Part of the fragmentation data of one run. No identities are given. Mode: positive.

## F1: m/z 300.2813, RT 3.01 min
140.1414;0.09
185.1127;0.03
220.9321;0.03
221.9637;0.02
223.0852;0.02
235.1675;0.02
257.2423;0.04
263.7234;0.04
281.1567;0.02
300.2770;1.00

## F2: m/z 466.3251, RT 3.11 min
105.0742;0.12
229.1620;0.11
319.2455;0.15
337.2556;0.40
412.2831;1.00
413.2863;0.36
430.2940;0.87
431.2923;0.49
448.3078;0.18
449.3028;0.21

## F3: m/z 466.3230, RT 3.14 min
209.1310;0.15
319.2440;0.16
337.2513;0.13
339.2491;0.10
412.2823;1.00
413.2872;0.10
414.2973;0.14
430.2899;0.88
431.2968;0.22
448.3007;0.14

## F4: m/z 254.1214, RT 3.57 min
107.0892;1.00
121.0996;0.98
133.1041;0.96
146.0933;0.80
152.9096;0.85
195.1345;0.93
196.0078;0.85
207.1808;0.83
222.0585;0.83
239.1665;0.98

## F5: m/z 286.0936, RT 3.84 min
89.0587;0.05
138.0564;0.04
159.1449;0.04
187.0192;0.05
188.0192;0.07
202.0450;0.05
203.0392;0.04
209.1521;0.04
284.2907;0.07
286.0906;1.00

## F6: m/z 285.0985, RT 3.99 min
97.0987;0.88
107.9642;0.79
123.1141;0.95
133.0852;0.93
155.1043;0.86
173.0133;0.79
176.9468;0.96
205.1343;0.84
265.2653;1.00
283.2802;1.00

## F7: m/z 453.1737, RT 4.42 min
170.9361;0.70
249.0020;0.76
252.9087;0.78
270.1137;0.88
296.9004;1.00
373.8401;0.82

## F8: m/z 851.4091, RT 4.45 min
314.2785;0.05
381.3084;0.04
432.9373;0.05
437.1921;1.00
437.3514;0.06
438.1945;0.35
439.1934;0.11
440.1996;0.06
740.3382;0.05
747.2103;0.05

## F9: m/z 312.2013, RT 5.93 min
107.9604;0.62
158.9568;0.62
173.1029;0.60
175.9770;0.60
186.9991;0.63
220.1411;0.98
234.1850;0.65
235.0905;0.59
245.9618;0.63
310.3215;1.00

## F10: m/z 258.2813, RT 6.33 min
105.0721;0.04
111.1119;0.03
130.0263;0.05
152.0641;0.03
162.9818;0.04
177.0318;0.03
193.1262;0.04
256.2597;0.12
256.2995;0.44
258.2795;1.00

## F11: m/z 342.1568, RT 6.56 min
150.1368;0.10
212.9472;0.09
243.0636;0.08
244.1540;0.12
244.8605;0.10
263.1581;0.08
275.8186;0.09
277.1424;0.08
340.1453;0.08
342.1523;1.00

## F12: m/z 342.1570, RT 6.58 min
163.0763;0.01
186.0145;0.01
193.9314;0.01
234.8853;0.01
245.0803;0.01
246.0485;0.01
272.2140;0.01
289.1486;0.01
299.1606;0.01
342.1521;1.00

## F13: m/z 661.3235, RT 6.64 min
81.1145;0.09
226.9522;0.09
257.8383;0.08
342.1512;1.00
342.9889;0.07
343.1563;0.30
344.1514;0.21
366.9062;0.08
485.7998;0.07
647.7590;0.07

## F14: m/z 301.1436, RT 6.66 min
145.0198;0.06
245.0767;0.08
257.7903;0.07
258.2801;0.10
258.8812;0.08
274.9268;0.06
299.1573;0.11
299.1963;0.27
299.2961;0.06
301.1401;1.00

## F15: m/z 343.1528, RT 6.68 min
126.9847;0.01
156.1369;0.02
180.9835;0.01
203.0814;0.01
300.9778;0.01
301.1394;0.03
302.1402;0.01
326.3102;0.01
341.2155;0.01
343.1481;1.00

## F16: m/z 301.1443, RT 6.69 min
126.1025;0.34
142.0795;0.39
143.8811;0.35
171.0060;0.62
172.1218;0.39
245.0827;0.50
299.1057;0.33
299.1940;1.00

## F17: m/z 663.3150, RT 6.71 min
343.1485;1.00
344.1508;0.21
345.1446;0.10

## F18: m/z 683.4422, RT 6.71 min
243.9432;0.05
343.1474;0.14
362.1190;0.04
371.1589;0.05
389.2118;0.05
574.3456;0.05
598.7845;0.05
612.0761;0.05
680.4506;0.04
683.4348;1.00

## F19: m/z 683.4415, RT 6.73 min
226.9492;0.04
299.1511;0.03
343.1436;0.08
365.1305;0.03
415.2147;0.03
554.8138;0.03
609.2623;0.03
667.6520;0.03
679.4866;0.03
683.4353;1.00

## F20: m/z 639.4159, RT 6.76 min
155.0881;0.03
226.9493;0.03
298.0533;0.02
301.1353;0.05
343.1567;0.02
359.2211;0.02
361.1870;0.03
404.7278;0.03
563.7988;0.02
639.4082;1.00

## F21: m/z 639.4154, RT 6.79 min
183.1022;0.70
185.0763;0.67
214.1075;0.64
245.9422;0.66
309.0875;0.69
361.2547;1.00
433.0187;0.79
549.0186;0.70
565.9411;0.66
576.7742;0.70

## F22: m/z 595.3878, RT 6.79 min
171.1048;0.37
271.1509;0.38
288.9285;0.37
289.1336;0.40
301.1440;1.00
310.1761;0.58
317.1147;0.68
317.2012;0.42
331.2652;0.35
344.9118;0.36

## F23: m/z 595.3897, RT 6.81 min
135.0524;0.34
310.1800;1.00
315.2011;0.95
317.1144;0.75
319.2337;0.41
327.1990;0.33
400.9408;0.35
458.8747;0.35
507.5206;0.48
509.2782;0.43

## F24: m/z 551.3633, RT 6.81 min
140.0818;0.71
142.0653;0.72
158.9614;0.62
199.0946;0.86
263.1227;0.61
277.1823;0.67
301.1364;1.00
449.3357;0.75
482.7776;0.64
528.0135;0.67

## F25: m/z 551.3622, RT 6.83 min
136.1036;0.02
156.0812;0.02
244.1343;0.02
287.1424;0.02
288.9242;0.02
331.2299;0.02
425.2094;0.02
537.3813;0.02
548.8990;0.02
551.3541;1.00

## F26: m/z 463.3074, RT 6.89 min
112.0455;0.65
131.9993;0.55
155.9322;0.57
160.0703;0.58
175.0276;0.57
261.1058;0.57
311.3249;0.59
337.1644;1.00
397.1958;0.55
397.7395;0.58

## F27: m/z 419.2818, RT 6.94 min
127.0362;0.84
149.0210;0.76
232.9279;0.88
309.1784;0.69
310.1741;1.00
329.6984;0.76
341.2342;0.71
350.8963;1.00
353.0920;0.90
394.8973;0.72

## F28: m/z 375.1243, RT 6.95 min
61.0057;0.06
119.0797;0.07
141.0894;0.06
210.0871;0.07
243.0711;0.15
244.0697;0.06
259.1565;0.07
275.1114;0.06
373.1966;0.06
375.1190;1.00

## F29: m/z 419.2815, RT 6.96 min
133.9822;0.51
140.0723;0.55
171.0631;0.64
268.9171;0.63
291.1284;0.60
310.1732;1.00
311.1766;0.71
318.1745;0.70
334.9269;0.63
343.1428;0.69

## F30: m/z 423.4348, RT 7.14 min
140.1376;0.12
200.1060;0.09
220.9272;0.09
288.9197;0.17
310.2302;0.10
310.8686;0.10
361.2558;0.09
382.0861;0.10
385.1776;0.23
423.4317;1.00

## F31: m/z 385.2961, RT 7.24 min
230.0333;0.77
247.0020;0.82
272.2932;0.75
301.1335;0.82
323.1148;0.77
323.8702;0.78
346.1667;0.92
347.0782;0.80
362.2017;0.80
383.2552;1.00

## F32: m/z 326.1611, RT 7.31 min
103.0741;0.03
119.0853;0.07
196.1131;0.03
214.0032;0.02
214.9185;0.02
285.2751;0.03
286.3146;0.06
301.3202;0.02
301.9078;0.03
326.1577;1.00

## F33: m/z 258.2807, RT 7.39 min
123.1185;0.05
149.0453;0.05
149.1328;0.04
156.1406;0.04
189.1603;0.04
200.8692;0.04
219.0284;0.04
240.2847;0.05
256.2594;0.08
258.2767;1.00

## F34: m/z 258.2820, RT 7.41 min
105.0697;0.39
113.0566;0.49
178.9858;0.42
179.9944;0.51
180.9885;0.52
188.0858;0.43
200.1390;0.54
239.2397;0.55
241.1404;0.49
256.2636;1.00

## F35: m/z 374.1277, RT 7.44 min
151.1327;0.08
186.0172;0.09
210.0854;0.15
244.0762;0.13
267.7890;0.08
276.0499;0.09
330.9937;0.09
362.2505;0.10
372.1628;0.17
374.1232;1.00

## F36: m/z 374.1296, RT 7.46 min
151.1325;0.02
210.0891;0.02
211.0950;0.02
244.0775;0.05
262.0901;0.02
276.0526;0.02
288.9081;0.02
307.8288;0.01
310.1790;0.01
374.1241;1.00

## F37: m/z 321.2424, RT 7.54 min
159.1150;0.06
206.1369;0.07
211.0988;0.06
224.9663;0.08
255.2568;0.07
263.1202;0.06
294.9183;0.06
319.1066;0.07
319.2226;0.38
321.2379;1.00

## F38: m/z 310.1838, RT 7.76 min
180.1316;0.06
228.1028;1.00
229.1048;0.10
310.1797;0.18

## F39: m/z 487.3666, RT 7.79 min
158.9642;0.91
261.1476;0.75
275.1583;0.83
310.1779;0.87
353.2538;0.74
374.2249;0.70
377.9188;0.79
380.7953;0.70
448.4718;1.00
485.1165;0.83

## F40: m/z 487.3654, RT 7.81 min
140.0750;0.11
172.0413;0.05
304.2366;0.06
333.9815;0.06
337.2322;0.07
352.9024;0.06
382.9036;0.05
475.3334;0.05
485.4543;0.06
487.3605;1.00

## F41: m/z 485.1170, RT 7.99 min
176.0847;0.91
221.0715;0.91
226.9500;0.87
375.1910;0.82
456.3024;0.86
456.8510;0.84
478.2786;1.00
482.2523;0.95
482.8819;0.93
483.3069;0.96

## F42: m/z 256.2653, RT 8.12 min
119.0799;0.02
125.0922;0.02
128.9957;0.02
162.9894;0.02
203.0192;0.02
213.1334;0.02
229.7526;0.02
241.0572;0.02
254.2428;0.02
256.2626;1.00

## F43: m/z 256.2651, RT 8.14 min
102.0932;0.03
173.1366;0.04
185.9867;0.03
209.1623;0.03
236.9348;0.03
240.1586;0.03
241.1930;0.03
253.1743;0.03
254.1253;0.03
256.2622;1.00

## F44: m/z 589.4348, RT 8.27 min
265.9615;0.61
301.1468;1.00
310.1733;0.81
320.2264;0.77
435.2168;0.76
437.1456;0.66
440.7861;0.63
458.2477;0.68
525.5051;0.73
527.7798;0.64

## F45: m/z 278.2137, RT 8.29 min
77.0353;0.02
149.0215;0.02
150.0502;0.03
151.0615;0.22
152.0628;0.02
166.0855;0.11
183.0436;0.02
204.1782;0.01
253.0829;0.02
278.2110;1.00

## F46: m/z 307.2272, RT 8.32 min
172.1121;0.04
179.0691;0.04
248.1329;0.04
257.1522;0.05
261.2185;0.04
267.9298;0.06
304.1255;0.04
305.1591;0.13
305.2686;0.07
307.2239;1.00

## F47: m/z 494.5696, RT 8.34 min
225.9135;0.04
226.9488;0.08
228.1026;0.04
270.3232;0.04
288.9232;0.07
362.9148;0.04
424.9013;0.04
425.3136;0.04
469.2173;0.04
494.5646;1.00

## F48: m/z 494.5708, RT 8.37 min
178.1407;0.47
190.1668;0.43
224.0564;0.59
226.9485;0.73
251.0951;0.47
288.9253;1.00
379.2473;0.49
383.2269;0.50
443.5161;0.46
479.3609;0.51

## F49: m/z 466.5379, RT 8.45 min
193.0817;0.06
214.2507;0.06
244.2071;0.07
284.1079;0.07
291.1969;0.08
307.1699;0.07
347.8686;0.07
381.2749;0.11
431.2734;0.06
466.5338;1.00

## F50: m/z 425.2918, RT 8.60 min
122.1053;0.60
229.0926;0.69
288.9251;0.88
301.1723;0.83
312.1936;0.69
364.8250;0.54
387.2435;0.55
423.2717;1.00
423.4437;0.57
423.7903;0.76

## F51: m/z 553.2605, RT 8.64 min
226.9482;0.15
278.8912;0.10
356.9173;0.09
506.8029;0.09
523.8546;0.10
525.3179;0.09
551.2969;0.09
551.3452;0.12
551.3854;0.10
553.2539;1.00

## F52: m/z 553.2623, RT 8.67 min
226.9472;0.07
267.1545;0.08
288.9179;0.05
315.1855;0.06
419.4877;0.05
464.9449;0.06
529.6614;0.05
550.3573;0.05
551.3672;0.06
553.2550;1.00

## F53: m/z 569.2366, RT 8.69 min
158.9664;0.06
226.9477;0.11
231.1030;0.05
381.2260;0.07
430.9050;0.15
493.0433;0.06
533.3254;0.06
535.4119;0.06
566.3617;0.06
569.2283;1.00

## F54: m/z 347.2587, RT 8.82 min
123.1163;0.59
158.9337;0.59
190.2185;0.72
195.0195;0.51
243.0690;0.62
282.9009;0.74
286.3058;0.65
304.2565;0.56
345.2384;1.00
345.6737;0.82

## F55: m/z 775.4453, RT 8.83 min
399.2091;1.00
400.2114;0.25
401.2061;0.15

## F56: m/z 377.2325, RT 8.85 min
100.0793;0.04
156.1367;1.00
157.1392;0.19
377.2283;0.16

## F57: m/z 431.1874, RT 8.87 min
150.1162;0.26
151.1275;0.27
158.9618;0.30
210.0901;0.75
226.9462;1.00
228.1106;0.27
243.0624;0.25
248.1506;0.29
391.2860;0.25
428.3505;0.30

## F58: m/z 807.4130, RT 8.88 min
399.2067;0.13
400.2099;0.04
431.1801;1.00
432.1820;0.24
433.1756;0.14

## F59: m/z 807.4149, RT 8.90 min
243.0702;0.07
244.0756;0.04
390.7910;0.04
399.2094;0.12
431.1806;1.00
431.2592;0.04
432.1843;0.17
433.1767;0.13
434.1783;0.05

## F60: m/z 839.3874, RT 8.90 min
183.1131;0.06
226.9509;0.09
367.2433;0.12
431.1805;1.00
432.1845;0.30
433.1741;0.32
434.1809;0.16
466.5338;0.18
467.5663;0.09
469.2749;0.07

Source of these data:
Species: Cyanobacteria
Instrument: maXis
Preparation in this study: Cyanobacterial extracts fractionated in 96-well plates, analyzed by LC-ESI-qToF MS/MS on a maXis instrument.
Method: LC-ESI-qToF MS/MS, maXis
Data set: Cyanobacteria
MassIVE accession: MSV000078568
